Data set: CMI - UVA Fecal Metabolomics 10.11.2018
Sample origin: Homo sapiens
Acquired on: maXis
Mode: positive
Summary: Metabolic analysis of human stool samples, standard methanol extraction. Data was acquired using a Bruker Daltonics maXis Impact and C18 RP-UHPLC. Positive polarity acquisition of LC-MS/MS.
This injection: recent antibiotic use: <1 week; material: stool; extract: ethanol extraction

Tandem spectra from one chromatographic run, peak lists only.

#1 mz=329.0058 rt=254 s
93.0683	2
98.9842	100
116.9965	4
149.0597	19
174.9919	18
176.9910	6
251.0000	3

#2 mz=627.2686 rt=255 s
125.0951	15
157.0865	12
195.0324	12
209.0490	26
213.1140	11
227.0584	41
227.1289	32
245.0687	32
263.0765	29
627.2733	100

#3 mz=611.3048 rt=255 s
137.0648	5
147.1182	5
156.9753	4
175.1093	4
213.1134	7
229.0945	5
407.8863	5
437.2191	9
609.2838	4
611.3010	100

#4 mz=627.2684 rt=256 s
209.0477	34
213.1143	15
227.0604	49
227.1320	46
231.0531	20
245.0671	28
249.0652	14
263.0795	23
439.1666	23
627.2651	100

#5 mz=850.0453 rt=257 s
227.9281	17
248.9183	4
334.0320	4
340.9251	4
655.9834	4
675.9750	7
807.2429	4
808.0020	100
808.9975	14
850.0374	8

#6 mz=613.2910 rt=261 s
189.0433	15
197.0468	16
209.0515	36
215.0543	17
217.0787	25
227.0641	45
245.0695	29
405.3004	12
425.1808	26
613.2911	100

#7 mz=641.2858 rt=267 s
125.0990	22
165.0261	16
183.0694	15
209.0502	36
227.0579	47
227.1061	19
227.1292	87
245.0708	61
263.0792	86
641.2859	100

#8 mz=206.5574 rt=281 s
77.0369	7
81.0333	8
105.0334	100
106.0352	12
117.0012	10
160.9928	16
179.0005	24
183.0207	4
194.9775	4
197.0124	23

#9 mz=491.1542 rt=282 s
105.0334	15
149.0603	14
160.9912	6
179.0017	6
197.0126	5
215.0228	4
334.0967	100
335.0988	9
475.1079	3

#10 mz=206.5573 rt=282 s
77.0372	11
105.0332	100
106.0344	9
117.0066	4
147.9847	4
160.9907	18
179.0040	15
182.9709	5
195.0457	11
197.0118	30

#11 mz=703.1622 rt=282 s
149.0603	23
160.9909	25
179.0022	22
197.0119	16
215.0228	9
267.0542	8
389.0467	17
407.0576	100
408.0591	19
409.0569	26

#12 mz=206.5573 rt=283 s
77.0392	4
81.0340	5
95.0516	4
105.0333	100
106.0355	9
107.0416	3
160.9938	10
179.0035	11
195.0522	8
197.0125	11

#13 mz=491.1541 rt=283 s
105.0332	14
149.0600	20
160.9920	7
179.0018	5
197.0112	3
215.0222	6
334.0965	100
335.1006	8
371.0847	4
475.1084	3

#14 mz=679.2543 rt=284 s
149.0625	11
187.0084	9
267.0485	7
337.1064	60
338.1066	16
365.1374	100
366.1447	22
389.0887	11
469.0457	10
637.2467	7

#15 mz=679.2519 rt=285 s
160.9904	8
197.0124	6
243.0883	6
337.1070	42
365.1382	100
366.1393	23
371.0766	9
383.1681	6
469.1924	5
619.2375	9

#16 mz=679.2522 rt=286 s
98.0995	5
153.0268	6
203.1509	7
337.1060	63
338.1038	25
365.1366	100
366.1420	17
367.1511	5
436.1347	5
619.2277	10

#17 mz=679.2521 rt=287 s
127.1082	9
149.0597	6
223.0626	6
285.0639	8
337.1068	49
338.1142	8
358.1960	7
365.1354	100
366.1427	22
619.2329	13

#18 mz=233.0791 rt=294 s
84.9595	18
101.0242	10
127.0054	13
151.0517	11
176.1357	11
200.0552	12
208.1040	11
209.1104	14
222.0749	10
233.0800	100

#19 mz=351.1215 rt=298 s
130.0521	11
157.1049	12
176.8982	9
184.0126	11
217.0253	10
243.1026	11
258.8776	9
293.1442	13
329.2019	9
351.1200	100

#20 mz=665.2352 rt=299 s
169.0883	7
180.9150	7
199.1318	7
241.0408	7
311.1955	9
337.1039	52
338.1072	10
351.0815	17
351.1218	100
352.1282	25

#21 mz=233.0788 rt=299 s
101.0261	7
109.0636	8
119.9610	9
128.9844	7
135.0132	11
151.9777	9
158.1026	7
197.1085	10
212.0881	7
233.0818	100

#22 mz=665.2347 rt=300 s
125.0970	5
133.0834	8
309.9763	4
337.1054	61
337.2393	4
338.1076	12
351.1212	100
352.1235	14
627.4052	5
663.4356	4

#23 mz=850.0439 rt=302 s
228.9150	9
236.9613	10
243.9431	9
245.9351	14
248.9167	8
543.9493	8
675.9814	12
808.0029	100
809.0107	22
850.0477	8

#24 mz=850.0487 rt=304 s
175.9826	11
227.9223	14
236.9600	11
245.9448	8
247.9358	8
254.9713	11
675.9810	9
808.0038	100
808.9985	21
850.0427	8

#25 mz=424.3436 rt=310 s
81.0693	19
85.0296	70
96.0807	24
117.0292	27
134.9932	19
224.8928	24
325.1740	20
383.0113	23
420.1863	20
424.3475	100

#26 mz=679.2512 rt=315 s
337.1052	100
338.1103	20
339.1162	4
365.1365	61
366.1409	18

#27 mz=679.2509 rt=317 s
109.1020	4
137.0722	3
184.0728	4
197.0199	3
337.1042	100
338.1069	26
340.0606	3
365.1377	59
366.1434	15
435.1451	3

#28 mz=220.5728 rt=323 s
105.0342	100
106.0369	11
117.0005	11
160.9898	20
161.9958	11
163.0765	22
179.0004	12
197.0130	26
215.0227	42
216.0281	8

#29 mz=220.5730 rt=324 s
77.0380	8
105.0340	100
106.0384	4
150.9814	6
160.9971	9
179.0029	16
197.0134	24
198.0181	7
209.0665	6
215.0231	17

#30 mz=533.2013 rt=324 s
105.0331	40
160.9917	8
163.0750	30
179.0028	9
197.0115	5
301.1088	21
362.1280	100
363.1300	8
503.1366	16
521.1451	6

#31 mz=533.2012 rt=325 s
105.0333	30
160.9911	7
163.0756	30
164.0800	5
179.0021	6
197.0110	6
301.1089	19
362.1285	100
363.1315	9
503.1401	15

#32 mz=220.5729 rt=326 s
77.0369	6
95.0462	4
105.0340	100
106.0363	6
160.9915	7
161.9941	6
163.0734	3
179.0013	16
197.0090	14
215.0229	13

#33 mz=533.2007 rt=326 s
105.0332	34
160.9917	9
163.0756	30
179.0001	6
197.0125	6
215.0231	6
301.1099	19
362.1278	100
363.1310	9
503.1412	12

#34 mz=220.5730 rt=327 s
77.0389	4
95.0499	6
105.0330	100
106.0368	12
163.0758	10
179.0011	8
197.0130	16
209.0664	8
215.0235	15
218.0699	6

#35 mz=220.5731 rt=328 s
77.0385	11
95.0526	10
105.0337	100
106.0359	7
160.9901	12
163.0776	23
179.0006	21
197.0123	27
215.0230	16
218.0737	9

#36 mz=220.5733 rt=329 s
105.0341	100
106.0358	12
160.9922	20
163.0750	25
176.0317	9
179.0018	33
197.0103	24
203.1480	9
215.0212	30
216.0377	7

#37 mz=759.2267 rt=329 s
160.9910	18
163.0752	17
179.0021	21
215.0230	16
381.0971	15
399.1122	26
417.0834	14
435.0884	100
436.0922	20
437.0837	23

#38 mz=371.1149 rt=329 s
77.0378	5
99.0771	7
105.0331	100
163.0742	50
164.0781	7
165.0879	6
246.1081	6
313.0612	5
342.1809	7
369.1443	5

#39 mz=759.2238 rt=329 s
105.0323	19
160.9904	21
179.0054	27
197.0152	32
215.0221	22
319.0477	16
399.1150	21
435.0916	100
436.0915	25
437.0836	31

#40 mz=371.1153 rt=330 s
91.0545	19
105.0342	100
149.0596	16
163.0765	68
164.0787	17
292.9992	12
306.2981	13
335.2975	14
336.2999	14
357.2339	13

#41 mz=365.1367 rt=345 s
89.0586	11
133.0855	9
177.1148	4
195.1201	4
219.0198	4
243.1024	4
334.1904	6
363.1328	3
363.2607	4
365.1384	100

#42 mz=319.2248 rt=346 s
109.0992	12
149.0512	7
151.0551	6
151.0971	7
165.0907	5
201.0487	9
248.1608	6
277.1051	6
283.9063	8
319.2269	100

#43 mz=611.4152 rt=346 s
81.0703	8
89.0578	12
93.0680	6
135.1186	7
163.1504	7
431.3534	100
432.3580	23
433.3619	6
607.8959	20
608.8892	7

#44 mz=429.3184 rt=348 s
83.0841	3
85.1002	3
133.0843	4
161.0637	3
177.1150	5
188.1016	5
226.1683	3
269.1548	3
300.1698	3
429.3200	100

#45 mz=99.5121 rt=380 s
78.9983	12
87.0073	14
88.0045	76
96.0098	5
97.0098	100

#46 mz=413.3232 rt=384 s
98.0644	5
127.1137	3
143.0524	4
149.1309	4
161.0823	4
331.2986	4
355.2188	5
392.7643	3
410.8368	4
413.3264	100

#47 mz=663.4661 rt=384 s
120.0794	4
215.0315	4
217.1286	4
268.1706	4
278.2169	4
337.1037	15
411.3310	4
644.5052	5
661.2912	4
663.4689	100

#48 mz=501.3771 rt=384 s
115.9957	4
204.1530	4
251.2064	4
347.1403	4
353.7143	5
385.3270	4
456.2044	4
498.2740	15
499.2737	5
501.3759	100

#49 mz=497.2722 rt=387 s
89.0605	11
124.9642	8
134.1046	9
167.8917	9
172.9876	8
195.0706	12
221.1138	9
303.1765	8
437.2585	13
497.2795	100

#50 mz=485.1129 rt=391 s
125.0976	13
223.0627	19
224.0746	16
227.0405	15
482.2999	15
482.3925	24
482.4326	13
483.2866	14
483.3325	16
485.1170	100

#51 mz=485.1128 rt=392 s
97.0519	12
159.0285	13
208.0388	11
301.0549	13
367.2685	13
410.3404	12
481.8208	12
482.8052	17
483.3152	31
485.1167	100

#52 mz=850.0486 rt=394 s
234.9456	7
246.9199	6
299.9299	8
451.9601	10
675.9835	9
760.0728	6
807.9223	7
807.9984	100
809.0038	18
850.0446	14

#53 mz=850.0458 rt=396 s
227.9235	9
236.9602	9
248.9170	15
299.9310	10
563.9611	8
675.9971	10
807.9962	100
808.9877	12
809.0203	12
850.0422	9

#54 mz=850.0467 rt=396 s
175.9913	6
228.9151	5
246.9194	5
411.9383	5
543.9551	14
675.9838	10
807.9333	5
808.0024	100
809.0034	18
850.0499	9

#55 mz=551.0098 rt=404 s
115.9662	26
117.9590	34
247.9314	30
320.1146	22
432.2427	23
472.9929	22
488.3067	28
537.4993	29
549.3784	100
549.4324	30

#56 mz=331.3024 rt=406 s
85.0467	12
95.0497	12
105.0309	18
147.0819	11
149.0590	100
164.1181	12
175.0487	11
177.0111	11
202.0143	11
216.0556	11

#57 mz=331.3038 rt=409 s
93.0365	26
121.0208	20
149.0589	100
154.9863	19
176.9748	18
229.0491	14
259.1779	17
277.8940	15
298.1786	18
308.9130	22

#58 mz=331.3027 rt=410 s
75.0241	13
95.0158	13
105.0356	44
107.0542	15
123.0781	17
131.0753	13
149.0604	100
246.0271	16
246.8773	15
313.2820	24

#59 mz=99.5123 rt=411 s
83.9955	19
87.0023	10
88.0040	58
88.0245	9
96.0094	18
97.0094	100
98.0089	7

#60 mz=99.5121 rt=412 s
83.9960	32
88.0038	74
89.0028	31
97.0105	100
98.0073	16

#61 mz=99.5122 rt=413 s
78.9973	15
79.9984	16
87.0037	7
88.0046	49
89.0018	33
97.0087	100
98.0085	51

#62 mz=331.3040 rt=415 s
85.1005	11
89.0587	14
121.0608	13
131.0925	15
149.0601	100
157.0141	16
178.8563	14
308.9068	14
321.0737	12
329.1566	16

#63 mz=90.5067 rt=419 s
76.0184	5
77.9987	11
78.9990	20
79.9972	6
83.9367	4
83.9979	5
84.9911	5
88.0043	100
88.0722	5
89.0032	23

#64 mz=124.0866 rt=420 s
97.1012	9
108.0534	9
112.0228	13
115.9642	29
116.9686	39
124.0880	100

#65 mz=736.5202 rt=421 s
113.0588	17
137.0603	17
154.0854	37
172.0934	18
175.1127	16
190.1092	30
556.4576	100
558.4758	13
574.4693	70
575.4579	19

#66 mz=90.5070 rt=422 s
79.0011	12
83.9968	9
85.0209	13
88.0042	100
88.0235	15
89.0020	19

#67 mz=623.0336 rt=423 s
227.9307	44
245.9383	83
269.9435	48
287.9554	93
289.9428	74
290.9300	66
331.9543	100
393.9764	92
455.9893	45
540.0093	61

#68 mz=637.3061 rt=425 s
147.1189	15
148.1196	5
163.0152	7
337.0234	40
338.0240	9
393.0873	13
525.1756	11
581.2468	69
582.2482	34
637.3093	100

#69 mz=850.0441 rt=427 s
228.9126	11
236.9613	13
245.9348	11
299.9244	10
543.9561	11
675.9813	18
807.9135	10
807.9965	100
809.0043	21
850.0511	16

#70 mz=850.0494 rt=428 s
95.0862	3
227.9236	6
228.9099	5
243.9401	4
543.9552	4
675.9739	6
807.9997	100
809.0098	15
810.0086	6
850.0408	14

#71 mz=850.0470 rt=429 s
183.9533	4
226.9164	4
245.9386	6
246.9212	6
247.9391	4
583.9655	4
655.9761	6
675.9744	11
808.0013	100
808.9956	13

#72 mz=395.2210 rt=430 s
116.9756	41
140.9859	46
143.0017	44
174.9887	41
189.0061	63
331.1748	100
349.1879	89
367.2004	92
368.2000	41
369.1972	57

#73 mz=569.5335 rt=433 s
77.0038	5
81.0732	2
99.0638	6
100.0629	3
113.0769	8
117.0737	3
207.1060	3
317.2521	5
554.4837	2
569.5353	100

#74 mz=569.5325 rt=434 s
82.0719	6
83.0840	8
99.0635	11
113.0785	11
117.0338	8
117.0721	11
131.0892	12
493.2119	6
566.3298	8
569.5332	100

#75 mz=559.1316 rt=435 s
121.1026	7
142.0775	6
145.0965	6
168.8379	7
226.0348	10
337.1288	7
355.0704	15
395.6824	6
519.3091	7
559.1335	100

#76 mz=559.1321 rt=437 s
223.0630	10
225.0460	9
269.0117	5
285.0206	7
286.0049	7
356.0837	8
357.0716	11
373.1026	8
557.3519	8
559.1316	100

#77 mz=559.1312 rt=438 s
163.0754	7
218.9837	6
224.0668	8
227.0333	11
249.8097	6
268.9788	10
377.2909	8
385.3649	8
411.3398	6
559.1305	100

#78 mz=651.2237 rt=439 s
103.9768	9
105.0688	10
147.1161	8
209.1177	9
255.1245	10
265.1823	11
276.1678	9
337.1067	100
338.1048	18
509.3231	9

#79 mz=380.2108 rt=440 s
130.9999	38
136.9882	31
149.0093	44
155.0184	49
174.9887	32
185.0114	42
241.0803	31
337.1700	42
339.1873	100
357.2103	38

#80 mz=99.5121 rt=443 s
75.9342	6
79.9940	10
82.9869	5
88.0041	50
93.0038	6
97.0097	100
98.0074	25

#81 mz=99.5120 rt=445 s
75.9225	5
75.9372	4
78.9984	20
84.9372	4
88.0041	80
89.0020	29
96.0125	7
97.0096	100
97.1203	7
98.0071	25

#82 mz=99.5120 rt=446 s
88.0038	51
89.0022	14
92.9933	8
94.9553	3
97.0095	100
98.0077	14

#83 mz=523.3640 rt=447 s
119.0842	8
166.9498	9
194.9451	9
205.0435	8
343.0397	10
430.9150	8
479.1806	8
509.3954	10
521.3130	24
523.3635	100

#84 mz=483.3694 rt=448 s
81.9994	16
125.0978	30
133.0879	19
159.0666	15
195.1013	18
254.0794	16
286.9905	17
308.7728	16
441.8421	17
483.3680	100

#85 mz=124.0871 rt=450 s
102.9556	11
105.9504	6
107.0611	5
112.9499	9
115.9635	23
116.9709	19
124.0850	100

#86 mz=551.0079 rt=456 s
95.0093	42
105.0719	21
115.9639	100
471.9802	40
504.4252	22
527.9914	44
528.9945	25
529.9985	23
537.0020	34
549.2847	35

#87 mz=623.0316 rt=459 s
225.9310	36
227.9254	29
245.9384	46
246.9206	38
287.9496	29
393.9761	51
477.9839	44
540.0056	74
558.0196	28
623.0275	100

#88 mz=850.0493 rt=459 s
175.9857	7
212.9135	9
227.9234	9
229.9139	7
232.9216	6
236.9619	7
245.9366	14
675.9828	15
808.0024	100
809.0095	11

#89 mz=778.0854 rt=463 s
75.0445	10
117.9647	9
225.9310	17
243.9435	9
324.1943	10
561.9457	11
693.9897	100
694.9991	20
736.0275	10
737.0407	11

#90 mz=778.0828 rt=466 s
123.0425	23
226.9139	24
228.9285	26
230.9274	23
347.9948	20
430.9497	20
515.6661	26
541.9502	23
693.9852	100
736.0400	60

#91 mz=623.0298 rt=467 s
212.9165	42
229.9214	26
269.9377	38
289.9380	38
311.9420	28
331.9595	28
391.9735	39
393.9713	70
476.0027	28
623.0346	100

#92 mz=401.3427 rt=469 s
95.0845	38
114.0635	15
117.9614	21
119.0861	15
173.1358	14
291.2650	15
335.8036	13
383.3271	13
399.3061	21
401.3457	100

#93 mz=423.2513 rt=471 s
116.9832	50
152.9971	45
172.9940	40
189.0050	38
191.0011	32
359.2112	100
361.2094	39
377.2254	50
395.2311	61
397.2358	34

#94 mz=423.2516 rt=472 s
140.9836	20
143.0010	20
170.9979	24
173.0115	30
191.0040	22
359.2091	91
361.2051	20
377.2217	100
395.2310	69
397.2267	30

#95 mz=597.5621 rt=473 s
81.0703	10
89.0601	9
111.0614	8
111.1134	8
131.0874	13
136.0865	8
191.1459	9
365.1518	8
429.1692	8
597.5604	100

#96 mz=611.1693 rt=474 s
207.0327	40
223.0684	73
225.0440	81
226.0460	37
267.0041	44
268.9804	44
285.0108	100
355.0718	88
371.1021	73
609.3661	67

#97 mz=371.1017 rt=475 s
77.0078	35
95.0150	25
123.0448	31
127.0751	22
250.9691	35
268.9767	30
285.0150	65
299.0564	28
355.0754	100
356.0733	27

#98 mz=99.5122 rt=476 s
78.9999	3
83.9959	13
88.0050	61
93.0589	8
96.0087	12
97.0091	100
97.9538	8
98.0084	12

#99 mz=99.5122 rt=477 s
78.9988	20
83.9962	5
84.9504	3
88.0047	34
89.0043	10
93.0001	2
97.0101	100
97.0804	7
97.9524	4
98.0061	27

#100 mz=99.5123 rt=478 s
78.9982	36
79.9958	17
88.0028	67
89.0037	37
97.0094	100
98.0064	59

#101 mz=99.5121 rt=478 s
76.9347	3
78.9990	9
79.9965	3
83.9974	12
88.0042	54
89.0001	8
97.0099	100
98.0077	38

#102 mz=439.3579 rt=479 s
135.1216	8
136.0838	9
137.1349	10
147.1181	6
149.0965	6
149.1325	9
243.2108	8
287.2372	6
301.2307	6
439.3610	100

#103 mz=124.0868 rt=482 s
83.0568	6
84.0748	5
93.9520	5
115.9666	25
116.9724	9
124.0886	100

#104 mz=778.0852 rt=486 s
140.0961	10
167.9403	10
182.9476	11
210.8931	14
225.0415	13
225.9316	16
228.9127	13
246.9241	15
693.9947	100
727.9752	12

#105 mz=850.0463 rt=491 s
175.9883	4
227.9267	9
228.9093	5
245.9373	11
299.9332	4
319.9338	3
675.9858	8
808.0016	100
808.9974	20
850.0418	5

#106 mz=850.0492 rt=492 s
212.9156	7
232.9205	4
245.9378	11
246.9187	4
299.9283	5
563.9702	4
675.9844	7
807.9987	100
809.0027	19
850.0585	8

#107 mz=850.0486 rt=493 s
245.9395	5
278.2466	4
299.9285	5
317.9394	4
543.9690	4
675.9796	9
808.0031	100
809.0047	19
810.0111	4
850.0423	12

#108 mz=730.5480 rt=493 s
95.0484	14
108.0866	11
138.0936	41
139.0756	23
139.0961	12
550.4763	18
568.4992	100
569.4917	23
570.4955	23
730.5432	38

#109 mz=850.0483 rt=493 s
227.9245	8
228.9095	7
236.9597	4
245.9333	4
655.9727	4
675.9828	7
808.0027	100
808.9999	20
810.0035	6
850.0538	10

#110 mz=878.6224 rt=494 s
252.2680	24
264.2695	100
265.2745	22
282.2807	6
283.2843	8
518.4940	13
536.5020	39
537.5065	17
860.6161	9
861.6118	10

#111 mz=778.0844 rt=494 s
225.0932	9
243.9457	17
244.9296	13
246.9228	9
266.0014	10
315.9398	10
541.9620	14
595.4729	9
693.9944	100
694.9833	24

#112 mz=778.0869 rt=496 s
123.0423	9
225.9256	12
233.9827	11
243.9367	18
244.9241	15
372.9824	9
429.9484	14
542.9505	9
693.9918	100
695.0007	14

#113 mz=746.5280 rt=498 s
99.0791	68
117.0890	57
157.1019	52
173.1183	32
186.1252	100
215.1450	49
389.2576	36
563.3740	38
621.4154	39
679.4525	34

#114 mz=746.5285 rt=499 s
81.0312	34
99.0824	32
115.0798	33
215.1432	33
389.2512	100
447.2863	43
563.3693	45
564.3802	42
679.4623	35
737.5076	37

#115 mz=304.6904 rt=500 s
116.9731	26
118.9686	25
139.9877	100
141.9830	37
142.0751	16
161.1330	15
173.0966	15
244.1789	19
259.1644	16
293.1828	26

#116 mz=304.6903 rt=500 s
81.0706	19
118.9672	18
126.9666	21
136.1222	15
139.9865	100
140.9910	15
141.9846	35
157.0992	15
171.9787	29
191.1096	21

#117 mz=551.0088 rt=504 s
95.0126	26
115.9634	100
117.9587	31
166.9457	32
229.9217	15
256.9717	15
424.9848	25
431.4928	18
528.4870	25
536.9992	22

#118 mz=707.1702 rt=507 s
123.0417	16
209.0117	12
225.0432	28
267.0012	12
285.0233	13
299.0695	11
361.0267	15
445.2003	10
579.9769	15
707.1678	100
